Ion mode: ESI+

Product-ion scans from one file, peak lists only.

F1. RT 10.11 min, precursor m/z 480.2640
434.2715	6
435.2438	1
450.2673	1
480.2646	100

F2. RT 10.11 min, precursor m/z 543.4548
102.1277	70
116.1434	100
130.1590	7

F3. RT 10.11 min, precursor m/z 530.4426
61.9571	95
77.0077	78
94.1296	92
192.1212	100
214.2732	89
427.9211	99

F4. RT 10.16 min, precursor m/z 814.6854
86.0965	4
184.0734	100
185.0769	15
186.0779	5

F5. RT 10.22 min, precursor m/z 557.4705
102.1278	21
116.1434	100
130.1591	11

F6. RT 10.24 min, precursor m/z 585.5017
116.1434	43
130.1590	100

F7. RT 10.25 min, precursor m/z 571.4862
116.1434	100
130.1590	32

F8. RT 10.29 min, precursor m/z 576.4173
102.1277	100
174.1482	23
191.0570	18
195.8071	22
238.8260	22
299.3574	19
305.7916	20
318.7264	19

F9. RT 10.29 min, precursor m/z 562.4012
50.0720	38
88.1121	100
113.9807	41
170.9021	42
255.1137	39
267.1345	36
290.2899	38
437.3049	42
448.7970	39

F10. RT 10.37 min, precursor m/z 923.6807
104.9955	10
182.9060	11
184.0732	100
210.0801	11
322.3629	11
355.4114	12
433.7403	11
502.9691	9
526.7539	13
751.9936	13
806.5618	14

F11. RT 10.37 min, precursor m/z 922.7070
108.8555	8
113.1167	11
142.8878	9
155.8165	10
184.0734	100
373.9258	10
423.8412	10
684.9125	9
759.1398	10
806.5672	26

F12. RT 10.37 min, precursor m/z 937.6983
86.0965	4
184.0735	100
806.5688	31

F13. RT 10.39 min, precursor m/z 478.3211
53.1471	5
434.2581	1
478.3210	100

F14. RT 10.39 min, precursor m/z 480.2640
434.2715	4
435.2429	1
450.2678	1
480.2645	100

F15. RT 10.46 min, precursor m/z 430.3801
82.0565	5
164.0835	28
165.0911	55
205.1228	11
430.3804	100

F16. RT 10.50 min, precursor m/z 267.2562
116.1435	100
130.1591	13

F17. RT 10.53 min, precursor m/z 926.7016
62.9178	9
86.9067	10
106.9602	11
115.0304	8
132.9550	9
134.0762	9
184.0733	100
222.8668	8
277.9218	10
286.8705	10
313.3019	9
592.9418	9
809.5899	18
818.2671	9

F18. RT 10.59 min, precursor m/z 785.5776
86.0965	6
184.0733	100

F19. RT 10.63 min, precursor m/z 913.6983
86.0965	5
184.0733	100
782.5684	15

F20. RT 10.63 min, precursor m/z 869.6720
66.9247	34
102.1278	100
115.8358	31
116.1433	92
184.0732	78
538.0526	30
793.0316	32

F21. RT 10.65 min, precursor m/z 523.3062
71.9035	5
76.0303	6
173.1686	6
184.0735	8
381.2142	6
438.1116	7
485.2431	7
489.3007	6
523.3070	100

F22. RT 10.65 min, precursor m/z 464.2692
124.9248	4
154.1060	4
239.2252	4
434.2715	100
464.2683	95

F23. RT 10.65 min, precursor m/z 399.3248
102.1278	16
116.1434	100
130.1591	8

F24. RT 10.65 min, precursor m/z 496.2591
64.0524	6
104.1072	32
184.0735	44
403.7994	6
415.8635	6
434.2603	12
496.2591	100

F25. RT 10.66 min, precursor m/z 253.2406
102.1278	16
116.1434	100

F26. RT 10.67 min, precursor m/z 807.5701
86.0965	25
146.9818	35
184.0734	100
185.0773	11
622.4893	5
623.4922	4
624.4973	20
624.5679	14
625.5147	5
725.5550	5
747.4891	4
748.4888	16
748.5632	6
807.5585	37

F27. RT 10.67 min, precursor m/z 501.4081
88.1122	89
102.1278	100
116.1435	24

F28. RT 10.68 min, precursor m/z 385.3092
102.1278	100
116.1434	62

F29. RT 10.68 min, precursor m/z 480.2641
434.2716	4
435.2437	1
450.2657	1
480.2646	100

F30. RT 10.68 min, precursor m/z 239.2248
102.1278	100
116.1434	45

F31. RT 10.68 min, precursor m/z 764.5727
102.1278	100
184.0735	12
188.2386	4
191.7934	4
326.2089	4
383.9898	4
578.5011	5
709.6801	5

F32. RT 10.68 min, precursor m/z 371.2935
88.1122	26
102.1278	100

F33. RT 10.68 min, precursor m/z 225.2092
88.1121	15
102.1277	100

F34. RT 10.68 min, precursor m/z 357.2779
88.1122	100
102.1278	9

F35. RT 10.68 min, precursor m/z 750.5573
88.1121	100
567.4924	7

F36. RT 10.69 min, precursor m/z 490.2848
54.4765	5
341.1649	2
446.2225	1
490.2850	100

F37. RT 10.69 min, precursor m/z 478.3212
53.1472	5
434.2583	1
478.3214	100

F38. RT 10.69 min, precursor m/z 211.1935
88.1122	100
102.1278	7

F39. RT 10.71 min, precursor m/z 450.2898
50.0326	5
109.9468	1
119.9901	1
165.8279	1
206.8611	1
212.9075	1
223.0458	1
228.2668	1
245.1324	1
406.2292	1
419.7559	1
450.2901	100

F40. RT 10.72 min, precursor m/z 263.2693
132.1384	100
146.1541	6
